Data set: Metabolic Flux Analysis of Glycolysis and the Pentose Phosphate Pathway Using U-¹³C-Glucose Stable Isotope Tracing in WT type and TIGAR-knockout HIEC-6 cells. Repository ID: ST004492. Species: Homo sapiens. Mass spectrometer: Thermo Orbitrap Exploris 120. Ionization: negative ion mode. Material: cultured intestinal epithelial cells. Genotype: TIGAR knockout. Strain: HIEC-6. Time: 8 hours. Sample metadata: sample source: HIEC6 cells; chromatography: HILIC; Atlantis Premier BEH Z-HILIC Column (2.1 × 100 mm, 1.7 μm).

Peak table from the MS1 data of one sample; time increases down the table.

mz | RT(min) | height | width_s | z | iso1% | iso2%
99.0063 | 4.15 | 5.5e5 | 4 | - | - | -
223.0128 | 4.16 | 1.0e6 | 6 | - | - | -
387.0095 | 4.16 | 1.6e6 | 4 | - | - | -
932.5283 | 4.16 | 6.1e5 | 6 | - | - | -
305.0138 | 4.16 | 1.1e6 | 2 | - | - | -
141.1298 | 4.16 | 3.8e5 | 2 | - | - | -
263.0125 | 4.16 | 3.0e5 | 2 | - | - | -
973.5292 | 4.17 | 9.0e5 | 7 | - | - | -
305.0382 | 4.17 | 8.8e5 | 3 | - | - | -
591.0245 | 4.17 | 7.3e5 | 1 | - | - | -
891.5253 | 4.17 | 7.0e5 | 3 | - | - | -
607.1467 | 4.17 | 5.7e5 | 5 | - | - | -
822.0059 | 4.17 | 8.7e5 | 13 | - | - | -
124.0016 | 4.17 | 5.1e5 | 6 | - | - | -
447.0348 | 4.18 | 5.0e5 | 9 | - | - | -
854.9998 | 4.18 | 3.3e5 | 2 | - | - | -
932.0269 | 4.18 | 1.6e6 | 3 | - | - | -
973.0277 | 4.18 | 1.5e6 | 4 | - | - | -
986.0115 | 4.18 | 1.5e6 | 5 | - | - | -
891.0250 | 4.18 | 1.1e6 | 4 | - | - | -
469.0070 | 4.19 | 1.1e6 | 2 | - | - | -
985.5098 | 4.19 | 5.3e5 | 5 | - | - | -
895.0183 | 4.20 | 3.5e5 | 9 | - | - | -
120.0316 | 4.20 | 3.1e5 | 2 | - | - | -
387.0101 | 4.20 | 1.3e6 | 4 | - | - | -
365.0634 | 4.21 | 3.2e5 | 4 | - | - | -
410.9872 | 4.21 | 1.2e6 | 13 | - | - | -
1014.5303 | 4.21 | 1.0e6 | 9 | - | - | -
933.0290 | 4.21 | 5.9e5 | 2 | - | - | -
850.0232 | 4.21 | 4.0e5 | 2 | - | - | -
649.0092 | 4.21 | 1.0e6 | 14 | - | - | -
482.9868 | 4.21 | 1.0e6 | 4 | - | - | -
633.0673 | 4.21 | 7.0e5 | 2 | - | - | -
961.0007 | 4.21 | 3.6e5 | 3 | - | - | -
492.9902 | 4.22 | 9.8e5 | 8 | - | - | -
223.0274 | 4.22 | 7.6e5 | 5 | - | - | -
741.0038 | 4.22 | 3.2e5 | 4 | - | - | -
509.0216 | 4.22 | 1.2e6 | 7 | - | - | -
345.0154 | 4.22 | 9.2e5 | 7 | - | - | -
591.0246 | 4.22 | 7.2e5 | 6 | - | - | -
354.0215 | 4.23 | 1.7e6 | 2 | - | - | -
1026.0098 | 4.23 | 9.0e5 | 4 | - | - | -
650.0121 | 4.23 | 2.6e5 | 4 | - | - | -
600.0310 | 4.23 | 1.8e6 | 2 | - | - | -
574.9935 | 4.23 | 1.8e6 | 10 | - | - | -
682.0340 | 4.23 | 1.4e6 | 2 | 1 | 22 | -
99.0064 | 4.23 | 5.5e5 | 1 | - | - | -
764.0368 | 4.24 | 1.1e6 | 3 | - | - | -
944.0067 | 4.24 | 7.5e5 | 6 | - | - | -
657.9998 | 4.24 | 6.6e5 | 7 | - | - | -
482.9796 | 4.24 | 5.6e5 | 4 | - | - | -
283.0285 | 4.24 | 5.0e5 | 10 | - | - | -
328.9843 | 4.24 | 3.8e5 | 2 | - | - | -
645.9886 | 4.24 | 1.1e6 | 7 | 1 | 33 | -
727.9921 | 4.24 | 7.3e5 | 9 | - | - | -
846.0396 | 4.24 | 6.6e5 | 3 | - | - | -
365.0315 | 4.24 | 4.9e5 | 6 | - | - | -
209.0043 | 4.24 | 3.3e5 | 2 | - | - | -
1002.0028 | 4.24 | 3.0e5 | 2 | - | - | -
76.2561 | 4.24 | 3.0e5 | 3 | - | - | -
563.9858 | 4.25 | 1.4e6 | 12 | - | - | -
427.0187 | 4.25 | 8.0e5 | 13 | - | - | -
272.0186 | 4.25 | 6.7e5 | 2 | - | - | -
644.9909 | 4.25 | 5.9e5 | 6 | - | - | -
726.9937 | 4.25 | 3.9e5 | 3 | - | - | -
928.0434 | 4.25 | 3.0e5 | 2 | - | - | -
400.9840 | 4.25 | 2.6e5 | 2 | - | - | -
528.9844 | 4.25 | 2.6e5 | 2 | - | - | -
862.5048 | 4.25 | 2.5e5 | 5 | - | - | -
813.0152 | 4.25 | 5.2e5 | 8 | - | - | -
263.0125 | 4.25 | 4.9e5 | 5 | - | - | -
203.0740 | 4.25 | 3.4e5 | 2 | - | - | -
610.9874 | 4.25 | 1.8e5 | 3 | - | - | -
562.9879 | 4.26 | 7.9e5 | 7 | - | - | -
485.0033 | 4.26 | 5.1e5 | 11 | - | - | -
944.5082 | 4.26 | 4.4e5 | 5 | - | - | -
318.9799 | 4.26 | 2.1e5 | 5 | - | - | -
862.0038 | 4.26 | 7.6e5 | 7 | - | - | -
780.0010 | 4.26 | 5.4e5 | 4 | - | - | -
914.9864 | 4.26 | 4.8e5 | 5 | - | - | -
552.0214 | 4.26 | 2.6e5 | 3 | - | - | -
996.9899 | 4.26 | 2.5e5 | 4 | - | - | -
980.6094 | 4.26 | 2.1e5 | 2 | - | - | -
891.5269 | 4.26 | 1.9e5 | 2 | - | - | -
567.0063 | 4.26 | 9.0e5 | 11 | - | - | -
398.9820 | 4.26 | 8.7e5 | 14 | - | - | -
832.9831 | 4.26 | 6.4e5 | 7 | - | - | -
903.5069 | 4.26 | 4.1e5 | 3 | - | - | -
955.9872 | 4.27 | 5.6e5 | 3 | - | - | -
218.9583 | 4.27 | 3.1e5 | 14 | - | - | -
82.0035 | 4.27 | 2.1e5 | 1 | - | - | -
833.4850 | 4.28 | 3.1e5 | 5 | - | - | -
387.0446 | 4.28 | 4.1e5 | 6 | - | - | -
1037.9905 | 4.28 | 3.9e5 | 4 | - | - | -
203.0231 | 4.28 | 2.2e5 | 12 | - | - | -
750.9802 | 4.29 | 6.3e5 | 3 | - | - | -
873.9846 | 4.29 | 5.1e5 | 5 | - | - | -
130.0874 | 4.29 | 3.4e5 | 11 | - | - | -
342.1123 | 4.29 | 5.4e5 | 4 | 1 | 17 | -
967.9679 | 4.29 | 2.4e5 | 4 | - | - | -
754.9735 | 4.29 | 2.1e5 | 9 | - | - | -
926.9667 | 4.30 | 6.5e5 | 6 | - | - | -
236.9769 | 4.30 | 5.2e5 | 14 | - | - | -
791.9817 | 4.30 | 5.1e5 | 4 | 2 | 54 | -
1008.9696 | 4.30 | 4.5e5 | 5 | - | - | -
120.0316 | 4.30 | 2.8e5 | 76 | - | - | -
915.9604 | 4.30 | 2.1e5 | 4 | - | - | -
751.4815 | 4.30 | 2.0e5 | 4 | - | - | -
88.5607 | 4.30 | 3.7e5 | 2 | - | - | -
956.4877 | 4.30 | 3.7e5 | 2 | - | - | -
844.9639 | 4.30 | 3.4e5 | 7 | - | - | -
483.1330 | 4.30 | 2.0e5 | 3 | - | - | -
239.0596 | 4.30 | 1.8e5 | 2 | - | - | -
423.1120 | 4.30 | 1.0e6 | 3 | 1 | 18 | -
403.0000 | 4.30 | 3.5e5 | 6 | - | - | -
505.1150 | 4.30 | 2.2e5 | 3 | - | - | -
839.4607 | 4.30 | 1.9e5 | 5 | - | - | -
731.0122 | 4.31 | 9.3e5 | 11 | - | - | -
305.0125 | 4.31 | 2.8e5 | 3 | - | - | -
179.0561 | 4.31 | 2.6e5 | 7 | - | - | -
977.0210 | 4.31 | 2.4e5 | 4 | - | - | -
832.9588 | 4.31 | 2.3e5 | 5 | - | - | -
1009.4701 | 4.31 | 2.1e5 | 2 | - | - | -
236.9713 | 4.31 | 1.5e6 | 14 | 1 | 8 | -
1020.9504 | 4.31 | 2.0e5 | 3 | - | - | -
641.0904 | 4.31 | 1.9e5 | 15 | - | - | -
845.4649 | 4.31 | 1.9e5 | 4 | - | - | -
783.0258 | 4.31 | 1.8e5 | 4 | - | - | -
316.9789 | 4.32 | 6.2e5 | 14 | - | - | -
902.0662 | 4.32 | 1.8e5 | 3 | - | - | -
201.0255 | 4.32 | 1.1e6 | 15 | - | - | -
143.9914 | 4.32 | 3.3e5 | 6 | - | - | -
820.0633 | 4.32 | 2.6e5 | 4 | - | - | -
803.9623 | 4.32 | 2.2e5 | 5 | 2 | 61 | -
762.9607 | 4.33 | 2.9e5 | 7 | - | - | -
168.9893 | 4.34 | 5.2e5 | 14 | - | - | -
410.0479 | 4.34 | 5.3e5 | 4 | - | - | -
738.0601 | 4.34 | 3.6e5 | 4 | - | - | -
492.0510 | 4.35 | 6.5e5 | 4 | 1 | 13 | -
574.0539 | 4.35 | 5.3e5 | 4 | - | - | -
656.0571 | 4.35 | 3.8e5 | 4 | 1 | 19 | -
238.9688 | 4.35 | 2.6e5 | 11 | - | - | -
191.9838 | 4.35 | 6.5e5 | 11 | - | - | -
328.0449 | 4.35 | 2.3e5 | 5 | - | - | -
343.1245 | 4.35 | 2.1e5 | 3 | - | - | -
696.9889 | 4.35 | 2.0e5 | 10 | - | - | -
195.0614 | 4.35 | 2.7e5 | 2 | - | - | -
335.1476 | 4.35 | 2.2e5 | 8 | 1 | 25 | -
119.0170 | 4.36 | 1.0e6 | 4 | - | - | -
74.0247 | 4.36 | 8.2e5 | 3 | - | - | -
208.1190 | 4.36 | 2.8e5 | 4 | - | - | -
305.0788 | 4.36 | 6.8e5 | 3 | - | - | -
116.9725 | 4.36 | 4.8e5 | 6 | - | - | -
100.0404 | 4.37 | 2.8e5 | 4 | - | - | -
833.9570 | 4.37 | 2.6e5 | 11 | - | - | -
351.0665 | 4.37 | 2.0e5 | 2 | - | - | -
221.0307 | 4.37 | 7.1e5 | 3 | - | - | -
249.0163 | 4.37 | 3.9e5 | 3 | - | - | -
203.0285 | 4.37 | 3.6e5 | 4 | - | - | -
209.1547 | 4.37 | 3.5e5 | 4 | - | - | -
433.1940 | 4.37 | 2.1e5 | 2 | - | - | -
217.0030 | 4.39 | 5.0e5 | 14 | - | - | -
114.9493 | 4.40 | 3.3e5 | 6 | - | - | -
751.9534 | 4.40 | 2.3e5 | 12 | - | - | -
223.0282 | 4.41 | 6.4e5 | 10 | - | - | -
154.9474 | 4.41 | 3.8e5 | 4 | - | - | -
668.9522 | 4.41 | 2.1e5 | 9 | - | - | -
750.9557 | 4.41 | 1.9e5 | 11 | - | - | -
168.9894 | 4.42 | 4.3e5 | 2 | - | - | -
190.9860 | 4.42 | 2.3e5 | 11 | - | - | -
142.0203 | 4.43 | 1.1e6 | 4 | - | - | -
117.9287 | 4.43 | 1.0e6 | 3 | - | - | -
191.9838 | 4.43 | 6.4e5 | 4 | - | - | -
172.9579 | 4.44 | 4.2e5 | 4 | - | - | -
298.1296 | 4.44 | 2.2e5 | 9 | 1 | 21 | -
160.9355 | 4.44 | 5.5e5 | 2 | - | - | -
89.0244 | 4.45 | 4.1e5 | 2 | - | - | -
754.0106 | 4.45 | 1.8e5 | 2 | - | - | -
128.0353 | 4.45 | 3.7e5 | 2 | - | - | -
218.9423 | 4.45 | 2.5e5 | 2 | - | - | -
648.0463 | 4.45 | 2.5e5 | 2 | 1 | 15 | -
146.9660 | 4.45 | 2.1e5 | 4 | - | - | -
672.0075 | 4.45 | 2.1e5 | 2 | 1 | 22 | -
236.9528 | 4.46 | 1.3e6 | 3 | - | - | -
114.9341 | 4.46 | 7.5e5 | 4 | - | - | -
320.0340 | 4.46 | 6.1e5 | 2 | 1 | 12 | -
115.9207 | 4.46 | 5.6e5 | 1 | - | - | -
118.9269 | 4.46 | 4.4e5 | 4 | - | - | -
484.0401 | 4.46 | 3.5e5 | 2 | 1 | 10 | -
566.0433 | 4.46 | 2.8e5 | 2 | 1 | 16 | -
92.0345 | 4.46 | 2.7e5 | 4 | - | - | -
221.0307 | 4.46 | 2.6e5 | 2 | - | - | -
249.9867 | 4.46 | 2.2e5 | 3 | - | - | -
134.0472 | 4.46 | 2.0e5 | 27 | - | - | -
237.9528 | 4.46 | 2.0e5 | 2 | - | - | -
687.0182 | 4.46 | 1.9e5 | 2 | - | - | -
117.9287 | 4.46 | 1.8e6 | 3 | 1 | 9 | -
172.9579 | 4.46 | 1.5e6 | 2 | - | - | -
171.0387 | 4.46 | 9.8e5 | 2 | - | - | -
196.9943 | 4.46 | 8.4e5 | 2 | - | - | -
